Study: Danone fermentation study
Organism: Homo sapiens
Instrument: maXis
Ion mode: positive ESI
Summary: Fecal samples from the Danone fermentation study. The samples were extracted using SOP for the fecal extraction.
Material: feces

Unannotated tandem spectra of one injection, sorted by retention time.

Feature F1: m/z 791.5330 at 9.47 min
MAJOR (> 20 %): 791.5320 789.5626 789.0630
MODERATE (5–20 %): 99.0807 87.0426 787.5450 206.1421 157.1204 769.0374 227.2003

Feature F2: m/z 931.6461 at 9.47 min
MAJOR (> 20 %): 931.6444 929.6676 929.1622
MINOR (≤ 5 %): 928.1600 928.6610 621.4235 175.1304 795.5373 737.4966 117.0891

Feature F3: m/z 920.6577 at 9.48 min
MAJOR (> 20 %): 916.6165 917.1226 117.0900 175.1333 101.0965 233.1747 273.1861 789.9890 917.6328 679.4633

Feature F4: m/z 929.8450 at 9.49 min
MAJOR (> 20 %): 929.8439 928.3411
MODERATE (5–20 %): 117.1133 447.3817 621.5433 175.1665 927.3763 737.6392 679.5869 927.8272

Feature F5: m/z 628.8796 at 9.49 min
MAJOR (> 20 %): 628.8798
MODERATE (5–20 %): 247.8768 117.1110 625.6198
MINOR (≤ 5 %): 99.0977 186.1611 505.4270 563.4825 81.0447 244.2124

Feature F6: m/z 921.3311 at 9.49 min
MAJOR (> 20 %): 117.1123 917.2913 175.1649 447.3763 233.2209 917.8113 621.5419 795.6937 115.0957 916.7974

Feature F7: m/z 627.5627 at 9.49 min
MAJOR (> 20 %): 625.6183 505.4286 117.1121 81.0447 99.0954 621.5349 248.2141 247.8745 267.2318 389.3213

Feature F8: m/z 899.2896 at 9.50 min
MAJOR (> 20 %): 899.2925 87.0592 879.2653 878.7656 896.7992 117.1128 175.1656
MODERATE (5–20 %): 897.3197 157.1536 895.2768

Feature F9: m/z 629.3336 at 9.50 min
MAJOR (> 20 %): 629.3334
MODERATE (5–20 %): 117.1344 247.9213 267.2785 621.6600 175.2000
MINOR (≤ 5 %): 215.2259 626.7335 447.4608 233.2645

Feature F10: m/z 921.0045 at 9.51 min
MAJOR (> 20 %): 917.4714 117.1353 916.9705 175.1989 917.9760 233.2656 273.2923 244.2577 302.3236 115.1182

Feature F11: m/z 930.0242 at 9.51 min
MAJOR (> 20 %): 930.0226 621.6509 117.1340 928.5125 737.7907
MODERATE (5–20 %): 795.8473 505.5217 563.5902 447.4619 175.2020

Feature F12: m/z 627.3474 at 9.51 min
MAJOR (> 20 %): 625.7413 389.4022 621.6581 117.1332 267.2767 505.5226 175.2002 215.2263 563.5859 467.9895

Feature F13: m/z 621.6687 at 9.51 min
MAJOR (> 20 %): 619.6000 117.1338 247.9273 186.1942 621.6624 175.2017 447.4630 267.2808 380.3943 331.3455

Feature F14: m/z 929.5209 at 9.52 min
MAJOR (> 20 %): 929.5215 621.6537 447.4619 117.1348 505.5240 679.7112 737.7842
MODERATE (5–20 %): 563.5912 389.3961 795.8441

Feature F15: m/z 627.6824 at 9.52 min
MAJOR (> 20 %): 625.7375 81.0604 621.6568 247.9246 447.4630 117.1353 175.1982 389.4015 505.5250 215.2304

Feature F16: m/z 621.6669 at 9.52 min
MAJOR (> 20 %): 117.1339 619.6577 619.6015 175.1979 247.9225 186.1933 505.5305 215.2264 618.9771 467.4902

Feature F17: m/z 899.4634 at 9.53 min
MAJOR (> 20 %): 899.4710 87.0752 879.4279 878.9275 896.9827
MODERATE (5–20 %): 117.1346 879.9399 897.4673 175.1979 842.2207

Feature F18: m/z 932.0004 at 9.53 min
MAJOR (> 20 %): 932.0002
MODERATE (5–20 %): 930.0245 929.5199
MINOR (≤ 5 %): 929.0173 928.5160 679.7200 621.6601 737.7841 117.1340 563.5897

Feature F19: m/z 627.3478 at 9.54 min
MAJOR (> 20 %): 267.2802 625.7397 117.1338 505.5244 563.5891 305.9856 447.4643 621.6591 186.1953 247.9234

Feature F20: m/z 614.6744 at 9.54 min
MAJOR (> 20 %): 108.1259 117.1338 81.0605 175.1974 389.4017 215.2306 137.1588 166.1919 87.0759 99.1156

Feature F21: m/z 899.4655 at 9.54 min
MAJOR (> 20 %): 899.4639 87.0763 897.4922 879.4357 878.9340
MODERATE (5–20 %): 879.9293 896.9926 203.2065 117.1345 233.2646

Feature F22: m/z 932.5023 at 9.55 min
MAJOR (> 20 %): 932.5027
MODERATE (5–20 %): 930.0237 929.5222 930.5282 930.9996
MINOR (≤ 5 %): 679.7207 621.6548 563.5908 795.8425 737.7847

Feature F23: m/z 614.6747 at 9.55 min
MAJOR (> 20 %): 117.1342 175.1983 215.2288 137.1581 233.2634 81.0608 108.1255 99.1176 87.0761 115.1186

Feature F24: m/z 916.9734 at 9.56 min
MAJOR (> 20 %): 916.9733 175.1992 117.1340 621.6578 244.2610 679.7206 737.7827 795.8489 563.5910 99.1172

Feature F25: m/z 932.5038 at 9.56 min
MAJOR (> 20 %): 932.5013
MODERATE (5–20 %): 930.0231 929.5217 930.5270 930.9959
MINOR (≤ 5 %): 679.7196 737.7811 621.6530 563.5896 795.8466

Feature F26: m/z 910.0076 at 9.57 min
MAJOR (> 20 %): 117.1345 175.1995 233.2627 87.0757 99.1170 115.1186 101.1334 291.3276 137.1579 204.2301

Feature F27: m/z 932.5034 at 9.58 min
MAJOR (> 20 %): 932.5029
MODERATE (5–20 %): 930.0246 929.5215 930.5259 931.0016
MINOR (≤ 5 %): 679.7187 737.7804 563.5897 505.5275 621.6531

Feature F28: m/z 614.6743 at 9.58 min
MAJOR (> 20 %): 117.1348 175.1984 108.1261 215.2265 166.1917 137.1570 447.4631 157.1825 186.1936 99.1168

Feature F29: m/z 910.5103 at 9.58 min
MAJOR (> 20 %): 175.1998 117.1345 233.2621 87.0767 115.1174 291.3278 157.1819 101.1334 108.1263 349.3895

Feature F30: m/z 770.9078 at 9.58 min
MAJOR (> 20 %): 752.8829 590.7797 572.7588 87.0763 117.1327 753.8957 175.2026 591.7768
MODERATE (5–20 %): 767.8083 574.7792

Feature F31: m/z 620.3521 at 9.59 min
MAJOR (> 20 %): 117.1351 447.4630 247.9237 81.0595 409.4187 99.1167 389.4011 244.2605 267.2788 505.5246

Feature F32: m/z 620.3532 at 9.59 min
MAJOR (> 20 %): 247.9239 117.1349 447.4600 186.1951 409.4221 99.1160 389.3990 467.4850 267.2805 438.4566

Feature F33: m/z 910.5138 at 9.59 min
MAJOR (> 20 %): 175.2001 117.1352 233.2633 87.0759 157.1807 262.2953 101.1336 99.1169 291.3244 115.1165

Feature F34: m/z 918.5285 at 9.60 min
MAJOR (> 20 %): 916.9709 175.1987 737.7842 117.1349 273.2905 302.3218 621.6536 215.2261 186.1944 563.5941

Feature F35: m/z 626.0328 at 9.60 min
MAJOR (> 20 %): 447.4633 563.5926 621.6554 267.2771 505.5265 117.1335 389.4011 248.2596 215.2261 186.1949

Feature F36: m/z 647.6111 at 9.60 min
MAJOR (> 20 %): 337.2336 647.6119
MODERATE (5–20 %): 629.3403 338.2390 645.7283 337.1874
MINOR (≤ 5 %): 361.3697 359.3509 175.1974 267.2476

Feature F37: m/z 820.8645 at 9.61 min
MAJOR (> 20 %): 820.8682 818.8776 818.3864
MODERATE (5–20 %): 797.8564 175.2012 816.8694 117.1342 817.9487 337.2284 817.8690

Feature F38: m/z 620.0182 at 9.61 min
MAJOR (> 20 %): 247.9247 447.4654 267.2787 117.1344 409.4219 233.2617 380.3897 186.1914 175.1981 244.2583

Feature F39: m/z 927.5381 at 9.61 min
MAJOR (> 20 %): 737.7814 795.8447 679.7173 621.6543 563.5897 853.9125 447.4615 505.5243 911.9713 117.1334

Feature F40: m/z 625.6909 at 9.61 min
MAJOR (> 20 %): 247.9241 505.5272 447.4627 621.6530 563.5869 389.3965 267.2803 273.2882 467.4883 438.4561

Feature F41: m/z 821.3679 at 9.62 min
MAJOR (> 20 %): 821.3648 818.8896 818.3865
MODERATE (5–20 %): 819.3876 157.1792 797.8486 117.1373 798.3536 233.2623 99.1159

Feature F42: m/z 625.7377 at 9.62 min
MAJOR (> 20 %): 625.7373 621.6557 447.4634 247.9230 389.3982 117.1338 505.5203 186.1951 81.0606 267.2790

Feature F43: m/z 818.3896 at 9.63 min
MAJOR (> 20 %): 815.8653 816.3757 815.3527 818.3917 814.8503 816.8713 157.1800 798.3524 815.9321 99.1170

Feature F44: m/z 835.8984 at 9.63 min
MAJOR (> 20 %): 835.8989 833.4084
MODERATE (5–20 %): 117.1334 833.9191 87.0732 325.3414 175.2013 186.1896 233.2604 554.5942

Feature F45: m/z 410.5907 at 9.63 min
MAJOR (> 20 %): 133.1498 163.2079 175.1805 135.1635 137.1789 81.1043 161.1516 162.1708 205.1650 118.9768

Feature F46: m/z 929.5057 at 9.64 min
MAJOR (> 20 %): 737.7796 679.7161 505.5295 795.8471 389.4012 563.5900 853.9078 447.4645 621.6540 927.0381

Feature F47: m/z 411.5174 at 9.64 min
MAJOR (> 20 %): 135.1682 175.2124 291.3140 107.1267 109.1416 119.1314 121.1547 287.1685 97.0984 118.0018

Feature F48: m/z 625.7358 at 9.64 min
MAJOR (> 20 %): 625.7397 267.2791 447.4618 621.6558 505.5262 389.3971 247.9240 175.1986 563.5840
MODERATE (5–20 %): 409.4249

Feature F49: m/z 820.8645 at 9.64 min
MAJOR (> 20 %): 820.8676 818.8916 818.3896 99.1165
MODERATE (5–20 %): 797.8498 817.8960 81.0606 816.8732 337.2354 817.9407

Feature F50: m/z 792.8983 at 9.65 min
MAJOR (> 20 %): 792.9023
MODERATE (5–20 %): 87.0754
MINOR (≤ 5 %): 790.8845 789.8486 789.9152 623.7154 175.1960 337.2336 385.3579 157.1842

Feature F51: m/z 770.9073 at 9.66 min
MAJOR (> 20 %): 752.8913 590.7755 753.8948 572.7556 591.7767
MODERATE (5–20 %): 87.0759 767.8964 573.7577 769.3271 117.1363

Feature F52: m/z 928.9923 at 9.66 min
MAJOR (> 20 %): 928.9966 87.0764 737.7797 679.7189 505.5276 563.5912 621.6609 908.4673 117.1338 795.8493

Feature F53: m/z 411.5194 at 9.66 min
MAJOR (> 20 %): 163.2107 119.1293 164.1932 173.1624 134.1177 109.1502 157.1614 176.1799 115.1181 123.1644

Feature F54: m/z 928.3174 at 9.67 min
MAJOR (> 20 %): 928.3228 87.0592 908.2876 737.6422 563.4838 907.7916 926.3385 795.7009 925.8361 621.5356

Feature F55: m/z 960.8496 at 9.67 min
MAJOR (> 20 %): 960.8484 958.8687
MODERATE (5–20 %): 958.3693 792.7522 735.6320 957.8511 957.4927
MINOR (≤ 5 %): 563.4869 795.6871 337.1599

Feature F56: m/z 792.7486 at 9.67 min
MAJOR (> 20 %): 792.7432
MODERATE (5–20 %): 789.7076 790.7107 789.2111
MINOR (≤ 5 %): 747.6157 788.1932 445.3294 624.5873 430.3671 790.7620

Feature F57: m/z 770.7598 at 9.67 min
MAJOR (> 20 %): 262.3025 752.7433 590.6610 753.7519 263.3066 572.6535
MODERATE (5–20 %): 250.3030 328.3920 768.7501 117.1108

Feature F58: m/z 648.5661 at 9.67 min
MAJOR (> 20 %): 337.1682 648.5636
MODERATE (5–20 %): 338.1729 646.5503
MINOR (≤ 5 %): 247.8756 337.1206 525.4480 361.2978 647.0524 645.6216

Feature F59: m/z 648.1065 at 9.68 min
MAJOR (> 20 %): 648.1053 337.1037
MODERATE (5–20 %): 338.1092 117.0892 81.0301 186.1222 563.3857 175.1316 646.4322 99.0792

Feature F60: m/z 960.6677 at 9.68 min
MAJOR (> 20 %): 960.6672
MODERATE (5–20 %): 958.1920 958.6921 957.6874
MINOR (≤ 5 %): 679.4520 337.1066 957.1761 621.4106 99.0797 117.0887

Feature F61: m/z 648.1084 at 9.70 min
MAJOR (> 20 %): 648.1078 337.1051
MODERATE (5–20 %): 338.1055 247.8287 186.1226 646.4451
MINOR (≤ 5 %): 215.1461 267.1790 325.2232 115.0735

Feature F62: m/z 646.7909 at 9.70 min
MAJOR (> 20 %): 337.1043 117.0902 81.0299
MODERATE (5–20 %): 447.3026 186.1217 467.3129 306.2071 99.0797 438.2836 175.1300

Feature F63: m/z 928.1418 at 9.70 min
MAJOR (> 20 %): 928.1422 87.0432 907.6237 908.1268
MODERATE (5–20 %): 621.4258 117.0905 679.4603 925.6624 926.1747 737.5029

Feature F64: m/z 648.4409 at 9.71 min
MAJOR (> 20 %): 648.4421 337.1046
MODERATE (5–20 %): 117.0902
MINOR (≤ 5 %): 646.7888 247.8305 81.0303 175.1311 389.2568 305.8730 646.4559

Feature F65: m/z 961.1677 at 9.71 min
MAJOR (> 20 %): 961.1700 959.6559
MODERATE (5–20 %): 958.6875 958.1902 959.1929
MINOR (≤ 5 %): 957.6744 621.4196 737.5018 447.2891 99.0795

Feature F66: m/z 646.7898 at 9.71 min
MAJOR (> 20 %): 337.1029 447.2895 215.1469 325.2237 117.0899 505.3304 175.1336 247.8294 646.7875 244.1655

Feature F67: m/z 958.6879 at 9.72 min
MAJOR (> 20 %): 958.6917 679.4564 795.5433 117.0897 737.5058 505.3300 957.1812 621.4155 99.0799
MODERATE (5–20 %): 853.5882

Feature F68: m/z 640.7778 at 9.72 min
MAJOR (> 20 %): 638.4282 638.0884 117.0908 337.1025 638.7552 325.2013 409.2654 326.1982 389.2558 563.3871

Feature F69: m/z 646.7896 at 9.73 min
MAJOR (> 20 %): 337.1046 117.0894 267.1758 247.8304 175.1323 438.2897 621.4229 447.2944 273.1865 215.1455

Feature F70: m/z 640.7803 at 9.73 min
MAJOR (> 20 %): 638.0908 638.4260 325.1976 117.0889 337.1008 447.2896 505.3333 175.1311 273.1879 267.1773

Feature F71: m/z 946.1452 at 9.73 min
MAJOR (> 20 %): 946.1472
MODERATE (5–20 %): 117.0899 943.1655 737.5059 175.1331 943.6661 563.3729 853.5815 244.1634 679.4561

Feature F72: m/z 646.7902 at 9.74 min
MAJOR (> 20 %): 337.1036 117.0898 247.8305 186.1241 305.8733 244.1646 273.1867 646.7923 175.1329 389.2543

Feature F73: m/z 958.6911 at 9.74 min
MAJOR (> 20 %): 958.6934 737.4998 447.2963 563.3768 679.4633 621.4183
MODERATE (5–20 %): 853.5875 117.0907 795.5536 505.3292

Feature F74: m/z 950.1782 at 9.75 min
MAJOR (> 20 %): 946.1448 946.6486 117.0909 679.4605 945.6458 947.1543 175.1339 273.1865 737.5045 447.2895

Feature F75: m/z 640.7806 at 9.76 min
MAJOR (> 20 %): 638.4265 117.0903 638.0867 247.8293 175.1328 81.0297 638.7607 186.1223 389.2516 244.1658

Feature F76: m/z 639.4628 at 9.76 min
MAJOR (> 20 %): 447.2925 247.8309 505.3372 117.0895 438.2918 81.0297 325.1983 186.1254 496.3269 215.1452

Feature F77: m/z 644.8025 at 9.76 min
MAJOR (> 20 %): 117.0901 81.0300 505.3335 621.4153 389.2526 409.2682 247.8303 447.2913 563.3759 267.1757

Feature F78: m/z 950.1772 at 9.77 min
MAJOR (> 20 %): 946.1453 175.1315 117.0898 946.6422 244.1661 302.2074 945.6457 273.1861 947.1439 233.1742

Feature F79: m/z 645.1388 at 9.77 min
MAJOR (> 20 %): 117.0903 267.1744 621.4218 389.2550 447.2914 505.3333 247.8307 186.1235 175.1323 563.3767

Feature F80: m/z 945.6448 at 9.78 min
MAJOR (> 20 %): 945.6453 117.0892 175.1316
MODERATE (5–20 %): 679.4622 233.1764 737.5034 563.3810 273.1875 99.0794 943.6728

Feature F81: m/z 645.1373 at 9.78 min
MAJOR (> 20 %): 117.0905 621.4186 186.1235 447.2914 267.1774 505.3346 233.1737 563.3783 247.8300 215.1465

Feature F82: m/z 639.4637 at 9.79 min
MAJOR (> 20 %): 247.8328 447.2968 117.0907 389.2509 438.2891 409.2687 621.4180 99.0788 505.3322 267.1775

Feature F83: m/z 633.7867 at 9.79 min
MAJOR (> 20 %): 117.0904 108.0853 175.1339 137.1052 99.0807 233.1773 447.2933 87.0419 505.3289 157.1218

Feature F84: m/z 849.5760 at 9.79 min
MAJOR (> 20 %): 849.5742 847.6066 847.0883
MODERATE (5–20 %): 846.5779 142.9366 826.5674 845.0828 845.5839 847.6790 827.0740

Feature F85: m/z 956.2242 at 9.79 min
MAJOR (> 20 %): 795.5455 621.4202 679.4608 563.3771 737.4991 505.3337 447.2938 853.5883 911.6265 99.0792

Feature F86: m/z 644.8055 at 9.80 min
MAJOR (> 20 %): 621.4211 117.0904 447.2924 247.8287 267.1781 389.2523 505.3368 563.3749 99.0794 409.2677

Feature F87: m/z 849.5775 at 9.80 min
MAJOR (> 20 %): 849.5809 847.6017 847.1052
MODERATE (5–20 %): 845.6042 299.0639 845.0815 846.6495 847.9304 846.0784 117.0924

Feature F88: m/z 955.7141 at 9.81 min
MAJOR (> 20 %): 679.4633 563.3793 621.4160 737.5034 117.0902 505.3346 795.5425 389.2540 447.2942 853.5834

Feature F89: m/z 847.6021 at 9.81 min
MAJOR (> 20 %): 844.5793 844.0651 843.5684 847.5931 845.5837 845.0916
MODERATE (5–20 %): 142.9387 826.5620 845.0158 846.0688

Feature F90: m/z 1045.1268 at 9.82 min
MAJOR (> 20 %): 961.1718 960.6641 961.6684 962.1770
MODERATE (5–20 %): 960.1383 962.6817 959.6496
MINOR (≤ 5 %): 960.9537 961.5917 963.1773

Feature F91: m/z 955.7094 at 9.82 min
MAJOR (> 20 %): 679.4576 737.5032 505.3350 621.4172 795.5448 853.5823 447.2939 563.3767 738.5051 911.6291

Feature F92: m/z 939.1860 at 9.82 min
MAJOR (> 20 %): 175.1334 233.1723 117.0890 115.0743 87.0417 523.3920 937.6212 157.1213 108.0828 880.6134

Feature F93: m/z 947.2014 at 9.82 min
MAJOR (> 20 %): 117.0901 945.6444 244.1655 175.1329 737.5020 233.1746 679.4611 563.3779 505.3329 273.1881

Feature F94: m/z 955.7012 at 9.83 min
MAJOR (> 20 %): 679.4581 737.5043 795.5386 955.7130 621.4195 505.3369 853.5814 563.3793 87.0426 175.1332

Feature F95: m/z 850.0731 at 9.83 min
MAJOR (> 20 %): 850.0779 847.1082 847.6035
MODERATE (5–20 %): 846.5827 848.1147 337.0982 827.0676 826.5678 316.2861 847.2517

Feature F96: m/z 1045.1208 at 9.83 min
MAJOR (> 20 %): 960.6645 961.1702 961.6683 962.1697
MODERATE (5–20 %): 959.6234 960.1460 962.6801
MINOR (≤ 5 %): 337.1117 960.5635 963.1723

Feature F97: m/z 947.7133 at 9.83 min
MAJOR (> 20 %): 117.0895 945.6434 273.1864 175.1320 737.5038 244.1673 679.4576 621.4175 563.3752 87.0424

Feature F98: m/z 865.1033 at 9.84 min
MAJOR (> 20 %): 865.0995 862.6221 862.1241
MODERATE (5–20 %): 863.5645 861.6587 863.1240 861.5706 861.2546 365.1385 860.9352

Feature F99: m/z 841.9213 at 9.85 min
MAJOR (> 20 %): 841.9205 840.2712 839.9337
MODERATE (5–20 %): 337.1072 839.6408 175.1345 467.3124 795.5422 117.0895 838.6321

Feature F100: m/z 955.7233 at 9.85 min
MAJOR (> 20 %): 737.5004 563.3793 679.4606 795.5464 621.4156 447.2921 505.3343 87.0431 911.6323 853.5847
